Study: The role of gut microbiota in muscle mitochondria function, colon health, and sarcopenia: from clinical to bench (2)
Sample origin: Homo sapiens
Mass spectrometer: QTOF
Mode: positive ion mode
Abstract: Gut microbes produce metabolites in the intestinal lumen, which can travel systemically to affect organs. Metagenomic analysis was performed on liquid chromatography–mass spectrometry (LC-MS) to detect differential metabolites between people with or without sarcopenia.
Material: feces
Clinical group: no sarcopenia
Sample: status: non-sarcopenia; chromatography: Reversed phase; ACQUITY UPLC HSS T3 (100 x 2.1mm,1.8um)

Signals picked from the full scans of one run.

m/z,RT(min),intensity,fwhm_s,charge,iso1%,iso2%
727.850,5.58,4.9e2,2,-,-,-
921.041,5.58,4.9e2,2,-,-,-
920.790,5.58,4.8e2,2,2,77,-
910.033,5.58,4.6e2,2,-,-,-
734.861,5.58,4.1e2,3,-,-,-
729.432,5.58,3.9e2,2,-,-,-
731.235,5.58,3.3e2,2,-,-,-
907.033,5.58,3.3e2,2,-,-,-
727.450,5.59,1.6e3,3,-,-,-
736.254,5.59,1.6e3,3,-,-,-
915.558,5.59,1.5e3,3,2,62,-
914.317,5.59,1.4e3,3,2,65,-
278.175,5.59,1.1e3,3,-,-,-
735.262,5.59,9.8e2,2,-,-,-
916.797,5.59,9.6e2,3,2,64,-
737.046,5.59,9.0e2,3,-,-,-
737.246,5.59,8.9e2,3,-,-,-
736.454,5.59,8.9e2,3,-,-,-
735.062,5.59,8.4e2,3,-,-,-
735.856,5.59,8.1e2,3,-,-,-
914.066,5.59,7.8e2,2,2,166,-
736.847,5.59,6.4e2,2,-,-,-
735.462,5.59,6.1e2,3,-,-,-
728.642,5.59,5.9e2,2,-,-,-
158.997,5.59,5.5e2,41,-,-,-
437.149,5.59,5.5e2,3,-,-,-
909.783,5.59,5.2e2,3,-,-,-
736.656,5.59,4.6e2,2,-,-,-
738.037,5.59,4.4e2,2,-,-,-
731.635,5.59,4.4e2,2,-,-,-
919.800,5.59,4.2e2,2,-,-,-
729.034,5.59,3.9e2,3,-,-,-
919.551,5.59,3.6e2,3,-,-,-
211.133,5.59,3.4e2,3,-,-,-
736.053,5.59,1.3e3,3,-,-,-
744.858,5.59,1.2e3,3,-,-,-
937.821,5.59,1.1e3,3,-,-,-
745.059,5.59,1.1e3,3,-,-,-
925.323,5.59,1.0e3,3,2,60,-
745.260,5.59,8.7e2,3,-,-,-
926.315,5.59,8.5e2,3,2,151,-
927.803,5.59,8.1e2,3,2,65,-
745.851,5.59,8.0e2,3,-,-,-
746.052,5.59,7.5e2,3,-,-,-
744.068,5.59,7.3e2,3,-,-,-
746.252,5.59,6.7e2,3,-,-,-
744.660,5.59,6.2e2,3,-,-,-
925.072,5.59,5.4e2,2,2,172,-
251.092,5.59,4.8e2,2,-,-,-
745.461,5.59,4.7e2,2,-,-,-
737.646,5.59,4.3e2,2,-,-,-
749.245,5.59,3.9e2,2,-,-,-
623.889,5.59,3.5e2,2,-,-,-
443.166,5.59,3.3e2,2,-,-,-
757.851,5.59,3.2e2,2,-,-,-
926.564,5.60,1.5e3,3,2,60,-
753.665,5.60,1.2e3,3,-,-,-
937.572,5.60,1.1e3,3,2,68,-
753.865,5.60,9.6e2,3,-,-,-
754.066,5.60,7.9e2,3,-,-,-
936.582,5.60,7.1e2,3,-,-,-
752.873,5.60,6.8e2,3,-,-,-
752.672,5.60,6.7e2,3,-,-,-
754.655,5.60,6.6e2,3,-,-,-
743.867,5.60,6.5e2,3,-,-,-
753.467,5.60,6.4e2,3,-,-,-
754.855,5.60,6.4e2,3,-,-,-
938.810,5.60,6.3e2,2,-,-,-
754.460,5.60,5.8e2,3,-,-,-
937.321,5.60,5.6e2,3,1,86,-
745.652,5.60,5.2e2,2,-,-,-
744.268,5.60,5.1e2,2,-,-,-
753.073,5.60,4.7e2,3,-,-,-
755.058,5.60,4.6e2,2,-,-,-
749.042,5.60,4.6e2,2,-,-,-
761.878,5.60,4.5e2,2,-,-,-
743.665,5.60,4.1e2,3,-,-,-
937.082,5.60,3.2e2,2,-,-,-
762.470,5.61,1.1e3,3,-,-,-
762.671,5.61,1.0e3,3,-,-,-
948.827,5.61,1.0e3,2,-,-,-
948.578,5.61,7.8e2,3,2,87,-
936.331,5.61,7.4e2,3,2,75,-
762.870,5.61,6.6e2,2,-,-,-
947.336,5.61,6.6e2,2,2,69,-
761.678,5.61,6.5e2,3,-,-,-
763.463,5.61,6.2e2,3,-,-,-
947.588,5.61,6.1e2,3,-,-,-
763.861,5.61,5.5e2,2,-,-,-
763.662,5.61,5.4e2,2,-,-,-
949.815,5.61,5.2e2,2,-,-,-
754.264,5.61,5.0e2,2,-,-,-
763.264,5.61,4.6e2,2,-,-,-
276.159,5.61,3.8e2,3,-,-,-
771.474,5.62,9.3e2,3,-,-,-
761.477,5.62,6.1e2,2,-,-,-
772.268,5.62,5.9e2,3,-,-,-
959.833,5.62,5.7e2,3,-,-,-
959.584,5.62,5.6e2,3,2,96,-
762.271,5.62,5.4e2,3,-,-,-
